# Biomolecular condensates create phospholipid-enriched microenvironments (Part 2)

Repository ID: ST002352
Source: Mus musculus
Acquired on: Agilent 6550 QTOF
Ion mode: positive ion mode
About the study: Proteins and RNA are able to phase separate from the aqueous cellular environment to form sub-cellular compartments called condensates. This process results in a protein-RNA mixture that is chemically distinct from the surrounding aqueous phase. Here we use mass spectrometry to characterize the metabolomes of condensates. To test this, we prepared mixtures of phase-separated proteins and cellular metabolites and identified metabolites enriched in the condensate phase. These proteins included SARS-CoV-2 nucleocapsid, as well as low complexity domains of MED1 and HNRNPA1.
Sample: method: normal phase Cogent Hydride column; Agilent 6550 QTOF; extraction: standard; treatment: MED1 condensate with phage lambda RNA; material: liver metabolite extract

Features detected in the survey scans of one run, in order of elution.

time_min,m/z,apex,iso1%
2.01,512.4,1.5e4,-
2.02,308.2,3.7e4,-
2.02,332.2,2.8e4,-
2.02,211.2,2.3e4,-
2.02,318.2,2.3e4,-
2.02,353.3,2.2e4,-
2.02,384.3,1.7e4,-
2.02,153.1,1.6e4,-
2.02,628.5,1.4e4,-
2.04,311.3,3.5e4,-
2.04,343.3,3.2e4,-
2.04,344.3,3.1e4,-
2.04,360.3,3.0e4,-
2.04,367.3,1.9e4,-
2.04,265.2,1.7e4,-
2.04,399.3,1.6e4,-
2.04,279.2,1.5e4,-
2.04,309.2,1.5e4,-
2.06,301.2,3.7e4,-
2.06,388.3,2.5e4,-
2.06,273.2,2.3e4,-
2.06,274.2,2.3e4,-
2.06,416.2,2.1e4,-
2.06,442.3,1.5e4,-
2.06,367.4,1.5e4,-
2.06,173.1,1.4e4,-
2.08,181.1,3.1e4,-
2.08,230.2,3.0e4,-
2.08,197.1,2.4e4,-
2.08,788.6,2.2e4,-
2.08,215.1,2.1e4,-
2.08,202.1,1.8e4,-
2.08,267.2,1.7e4,-
2.08,304.2,1.7e4,-
2.08,137.1,1.6e4,-
2.09,372.3,2.9e4,-
2.11,314.3,3.3e4,-
2.11,287.2,3.2e4,-
2.11,237.1,3.1e4,-
2.11,291.2,1.9e4,-
2.11,414.4,1.7e4,-
2.11,409.4,1.3e4,-
2.12,246.2,3.0e4,-
2.12,300.3,2.8e4,-
2.12,225.2,2.7e4,-
2.12,242.2,1.6e4,-
2.12,200.1,1.6e4,-
2.12,556.4,1.6e4,-
2.12,186.1,1.5e4,-
2.14,329.3,3.5e4,-
2.14,330.3,3.4e4,-
2.14,316.2,2.6e4,-
2.14,302.2,2.5e4,-
2.14,273.2,2.5e4,-
2.14,416.3,2.0e4,-
2.14,385.3,1.9e4,-
2.14,397.3,1.7e4,-
2.14,571.5,1.7e4,-
2.14,425.4,1.3e4,-
2.16,243.2,2.7e4,-
2.16,660.5,1.7e4,-
2.16,688.5,1.7e4,-
2.16,430.4,1.5e4,-
2.17,229.2,1.9e4,-
2.21,114.1,3.5e4,-
2.21,316.2,2.4e4,-
2.21,156.1,1.9e4,-
2.24,302.2,2.5e4,-
2.26,316.2,2.2e4,-
2.27,113.0,2.3e4,-
2.27,122.1,2.0e4,-
2.31,234.1,1.8e4,-
2.31,256.2,1.6e4,-
2.34,202.1,3.3e4,-
2.34,728.6,1.6e4,-
2.37,176.1,3.6e4,-
2.37,161.1,1.6e4,-
2.39,212.2,3.3e4,-
2.41,177.1,1.6e4,-
2.44,316.2,2.0e4,-
2.46,136.1,2.5e4,-
2.46,832.6,2.1e4,-
2.46,190.1,1.8e4,-
2.47,902.2,2.2e4,-
2.49,206.1,2.6e4,-
2.56,772.6,2.5e4,-
2.56,475.3,1.6e4,-
2.57,172.1,2.8e4,-
2.60,329.2,2.1e4,-
2.62,343.3,2.1e4,-
2.62,111.1,1.6e4,-
2.65,904.7,3.7e4,55
2.65,759.4,3.0e4,-
2.69,790.6,3.6e4,47
2.69,199.2,2.7e4,-
2.69,225.2,2.2e4,-
2.69,215.1,2.1e4,-
2.69,316.2,2.1e4,-
2.69,288.2,2.0e4,-
2.70,197.1,2.1e4,-
2.72,239.2,2.2e4,-
2.72,202.1,1.9e4,-
2.74,325.3,3.8e4,-
2.74,273.2,2.3e4,-
2.74,237.2,2.2e4,-
2.74,232.2,2.2e4,-
2.74,183.1,2.2e4,-
2.74,259.2,2.1e4,-
2.74,109.1,2.1e4,-
2.74,637.3,2.0e4,-
2.74,185.1,1.9e4,-
2.74,114.1,1.8e4,-
2.74,370.3,1.8e4,-
2.74,197.2,1.7e4,-
2.75,315.3,3.9e4,-
2.75,314.3,2.9e4,-
2.75,325.3,2.8e4,-
2.75,216.2,2.3e4,-
2.75,258.2,2.3e4,-
2.75,253.2,2.2e4,-
2.75,211.2,2.1e4,-
2.75,169.1,2.0e4,-
2.75,229.2,1.9e4,-
2.75,242.2,1.6e4,-
2.75,137.1,1.6e4,-
2.75,281.2,1.5e4,-
2.77,111.0,2.3e4,-
2.77,267.2,2.1e4,-
2.77,251.2,2.1e4,-
2.77,353.3,1.7e4,-
2.79,199.2,2.9e4,-
2.79,86.1,2.7e4,-
2.79,97.1,2.2e4,-
2.79,402.3,1.8e4,-
2.79,655.3,1.8e4,-
2.79,381.3,1.7e4,-
2.80,151.1,2.8e4,-
2.80,276.2,2.3e4,-
2.80,316.3,2.2e4,-
2.80,274.2,1.9e4,-
2.80,267.2,1.7e4,-
2.82,125.1,2.6e4,-
2.82,270.2,1.9e4,-
2.82,383.3,1.8e4,-
2.84,343.3,3.0e4,-
2.84,200.1,1.9e4,-
2.84,416.2,1.9e4,-
2.84,876.7,1.8e4,-
2.85,383.4,2.2e4,-
2.85,367.3,1.8e4,-
2.85,385.3,1.7e4,-
2.85,298.3,1.6e4,-
2.87,816.6,2.1e4,-
2.87,339.3,2.0e4,-
2.87,397.3,1.6e4,-
2.88,386.3,1.7e4,-
2.88,400.3,1.5e4,-
2.90,432.2,2.8e4,-
2.90,342.3,2.3e4,-
2.90,663.5,1.5e4,-
2.94,329.3,3.1e4,-
2.95,153.1,2.0e4,-
2.95,156.1,1.5e4,-
2.98,192.1,3.9e4,-
2.98,270.3,1.6e4,-
3.00,170.1,1.5e4,-
3.00,381.3,1.5e4,-
3.02,357.3,2.0e4,-
3.02,218.1,2.0e4,-
3.02,345.1,1.7e4,-
3.02,438.4,1.5e4,-
3.02,143.1,1.4e4,-
3.02,256.2,1.4e4,-
3.03,697.3,1.7e4,-
3.07,948.7,3.1e4,55
3.07,902.2,2.1e4,-
3.07,114.1,1.5e4,-
3.08,834.6,2.3e4,-
3.10,746.6,3.4e4,47
3.10,482.4,1.5e4,-
3.15,196.1,1.6e4,-
3.17,343.3,2.4e4,-
3.22,860.7,2.4e4,-
3.27,266.1,2.1e4,-
3.28,187.1,1.8e4,-
3.35,315.3,3.0e4,-
3.45,419.1,1.7e4,-
3.50,287.2,2.1e4,-
3.53,153.0,3.4e4,-
3.56,790.6,2.4e4,-
3.56,992.7,2.0e4,-
3.61,271.2,3.1e4,-
3.65,206.1,2.7e4,-
3.66,188.1,1.8e4,-
3.68,904.7,2.2e4,-
3.70,603.3,2.4e4,-
3.73,245.1,3.6e4,-
3.73,143.1,2.1e4,-
3.73,538.2,2.0e4,-
3.73,877.2,2.0e4,-
